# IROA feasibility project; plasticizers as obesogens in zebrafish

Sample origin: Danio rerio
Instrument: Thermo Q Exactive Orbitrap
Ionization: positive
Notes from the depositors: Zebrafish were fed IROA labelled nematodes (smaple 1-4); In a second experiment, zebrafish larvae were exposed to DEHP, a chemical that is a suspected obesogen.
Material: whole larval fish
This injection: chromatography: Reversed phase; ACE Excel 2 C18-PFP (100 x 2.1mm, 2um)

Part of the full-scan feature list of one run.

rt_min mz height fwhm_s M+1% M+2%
0.79 79.520 8.8e4 6 - -
0.79 143.579 5.6e4 2 - -
0.79 97.968 4.1e4 312 - -
0.80 119.083 1.8e5 2 - -
0.80 137.527 1.4e5 2 - -
0.80 206.987 3.8e4 2 - -
0.80 114.055 9.0e4 6 - -
0.80 161.092 4.0e4 2 - -
0.81 198.062 9.3e4 2 - -
0.81 154.967 5.6e4 224 - -
0.81 105.104 1.4e5 3 - -
0.81 177.087 1.8e5 3 - -
0.81 243.183 1.2e5 2 - -
0.81 117.055 4.8e4 3 - -
0.81 150.022 4.5e4 2 - -
0.82 115.087 1.4e5 2 - -
0.82 191.102 1.4e5 2 6 -
0.82 203.052 4.1e4 2 - -
0.82 102.535 4.2e4 1 - -
0.83 82.537 1.8e5 5 - -
0.83 264.076 8.2e4 4 45 -
0.83 292.577 6.1e4 3 28 -
0.83 182.048 5.9e4 2 - -
0.83 163.060 9.1e4 4 - -
0.83 274.061 5.7e4 4 27 -
0.83 148.113 4.9e4 4 - -
0.84 70.065 2.1e5 2 - -
0.84 524.148 1.4e5 3 42 -
0.84 589.131 7.7e4 3 27 -
0.84 487.164 7.4e4 3 21 -
0.84 644.237 7.2e4 2 27 -
0.84 117.068 5.9e4 2 - -
0.84 301.582 5.4e4 2 38 -
0.84 115.039 4.0e4 4 - -
0.84 280.051 1.5e5 3 26 -
0.84 138.052 1.3e5 2 - -
0.84 204.171 6.6e4 3 - -
0.84 321.054 5.2e4 4 - -
0.84 298.113 4.9e4 2 - -
0.84 99.044 4.7e4 8 - -
0.85 129.102 1.1e5 2 - -
0.85 109.029 9.3e4 4 - -
0.85 271.045 4.4e4 3 33 -
0.85 482.185 5.0e4 2 - -
0.85 102.536 4.1e4 3 - -
0.85 200.043 1.1e5 3 - -
0.85 211.551 6.8e4 3 36 -
0.85 360.150 6.3e4 2 - -
0.85 257.074 5.9e4 2 - -
0.86 196.080 8.7e4 2 - -
0.86 199.063 8.5e4 3 - -
0.86 221.045 5.2e4 2 - -
0.86 147.076 1.6e5 2 - -
0.86 161.092 8.5e4 3 - -
0.87 148.039 5.0e4 299 - -
0.88 170.032 2.1e5 4 - -
0.88 271.138 1.7e5 3 9 -
0.88 112.062 8.2e4 2 - -
0.88 235.092 7.4e4 2 - -
0.88 173.051 6.0e4 3 - -
0.88 252.175 8.8e4 2 - -
0.88 193.989 8.0e4 100 - -
0.88 81.014 6.6e4 25 - -
0.88 274.156 4.8e4 3 - -
0.88 291.165 4.2e4 2 - -
0.88 136.092 1.8e5 2 - -
0.88 117.102 1.8e5 3 - -
0.88 72.055 7.2e4 2 - -
0.88 160.133 7.2e4 3 - -
0.88 416.197 5.7e4 2 - -
0.88 419.216 4.8e4 1 - -
0.88 97.534 4.7e4 10 - -
0.88 269.183 4.0e4 2 - -
0.88 93.074 3.8e4 2 - -
0.89 249.156 3.1e5 2 11 -
0.89 157.077 3.0e5 3 - -
0.89 266.164 2.9e5 2 7 -
0.89 288.147 2.6e5 2 10 -
0.89 144.065 5.5e4 2 - -
0.89 106.086 1.4e5 2 - -
0.89 139.067 6.8e4 4 - -
0.89 216.029 5.3e4 2 - -
0.89 175.107 5.2e4 3 - -
0.89 145.954 4.7e4 309 - -
0.89 100.529 4.2e4 15 - -
0.89 113.071 4.0e4 3 - -
0.90 139.964 1.5e5 315 - -
0.90 116.107 1.2e5 3 12 -
0.90 173.042 4.2e4 2 - -
0.90 173.092 4.0e4 2 - -
0.90 79.520 8.9e4 10 - -
0.90 205.081 6.1e4 2 - -
0.90 169.013 4.0e4 3 - -
0.90 90.548 4.2e4 22 - -
0.91 136.048 2.7e5 4 4 -
0.91 82.026 1.6e5 24 - -
0.91 353.090 1.5e5 6 34 -
0.91 191.102 5.3e4 3 - -
0.91 267.117 4.1e4 1 - -
0.92 117.085 2.2e5 2 - -
0.92 90.092 1.8e5 2 - -
0.92 104.070 8.6e4 3 - -
0.92 253.127 4.7e4 2 - -
0.92 82.537 1.6e5 5 - -
0.92 196.072 1.5e5 6 - -
0.92 152.022 4.7e4 3 - -
0.93 184.072 5.9e4 3 - -
0.93 268.112 4.3e4 2 - -
0.94 88.076 1.3e5 77 - -
0.94 171.027 8.5e4 2 - -
0.94 205.118 4.9e4 3 - -
0.94 128.951 4.6e4 16 - -
0.94 127.072 1.1e5 2 - -
0.94 184.094 8.3e4 3 - -
0.94 210.061 4.2e4 2 - -
0.95 127.050 4.5e4 3 - -
0.96 136.041 1.3e5 3 - -
0.96 159.044 9.8e4 3 18 -
0.96 140.043 4.8e4 3 - -
0.96 317.079 4.8e4 3 - -
0.96 219.098 4.2e4 3 - -
0.96 214.081 4.1e4 3 - -
0.96 138.055 1.9e5 2 - -
0.97 160.037 9.3e4 2 - -
0.97 176.013 3.9e4 13 - -
0.98 83.022 2.4e5 5 - -
0.98 282.117 1.9e5 2 10 -
0.98 181.049 5.4e4 2 - -
0.98 169.541 4.2e4 2 - -
1.00 324.059 4.5e4 3 - -
1.00 249.108 4.2e4 3 - -
1.01 144.102 1.4e5 3 8 -
1.01 166.084 4.9e4 2 - -
1.01 146.029 4.4e4 18 - -
1.01 175.107 9.4e4 3 - -
1.01 126.027 5.3e4 3 - -
1.01 104.045 4.6e4 41 - -
1.02 102.518 4.6e4 15 - -
1.03 244.129 5.6e4 3 - -
1.03 172.618 6.6e4 3 - -
1.03 160.973 4.0e4 14 - -
1.04 129.102 1.6e5 3 - -
1.04 147.112 1.4e5 3 - -
1.04 117.102 9.9e4 3 - -
1.04 169.094 9.3e4 2 - -
1.04 172.977 7.1e4 26 - -
1.04 223.987 5.8e4 327 - -
1.04 131.974 3.9e4 14 - -
1.04 125.515 2.8e5 2 - -
1.04 157.011 2.6e5 2 7 -
1.04 89.023 1.1e5 3 - -
1.04 190.986 6.7e4 3 - -
1.04 218.981 6.1e4 3 - -
1.04 229.974 5.6e4 3 - -
1.04 121.072 5.3e4 13 - -
1.04 208.996 4.9e4 2 - -
1.05 116.510 2.1e5 3 - -
1.05 216.072 9.6e4 2 - -
1.05 148.060 5.6e4 3 - -
1.06 175.071 4.0e4 2 - -
1.07 110.071 1.2e5 2 - -
1.07 185.064 1.2e5 2 - -
1.07 156.076 4.9e4 2 - -
1.07 180.076 4.6e4 2 - -
1.07 152.082 4.2e4 2 - -
1.07 173.164 2.1e5 2 9 -
1.07 220.068 1.7e5 2 9 -
1.08 172.044 1.6e5 2 14 -
1.08 142.525 1.4e5 2 - -
1.08 289.023 1.4e5 3 11 -
1.08 157.050 1.4e5 3 - -
1.08 126.066 1.1e5 2 - -
1.08 141.054 1.0e5 2 - -
1.08 224.043 9.7e4 2 17 -
1.08 169.050 7.2e4 2 - -
1.08 161.038 6.0e4 3 - -
1.08 304.994 5.1e4 3 - -
1.08 136.526 4.7e4 2 - -
1.08 80.050 4.3e4 4 - -
1.08 150.512 3.9e4 2 - -
1.08 140.023 3.8e4 3 - -
1.08 85.076 3.8e4 2 - -
1.09 171.025 7.4e4 2 15 -
1.09 159.517 3.9e4 2 - -
1.09 194.612 3.8e4 2 - -
1.10 142.047 7.7e4 2 - -
1.10 79.520 9.1e4 50 - -
1.10 119.083 6.0e4 2 - -
1.11 123.103 4.4e4 2 - -
1.11 141.072 4.1e4 31 - -
1.11 285.084 6.2e4 2 - -
1.13 255.096 1.4e5 2 11 -
1.13 159.076 7.0e4 2 - -
1.13 123.055 4.8e4 2 - -
1.14 139.054 2.2e5 4 - -
1.14 203.999 6.3e4 2 - -
1.14 109.521 6.3e4 3 - -
1.14 90.550 4.1e4 7 - -
1.14 80.021 2.8e5 3 - -
1.14 127.513 2.3e5 2 - -
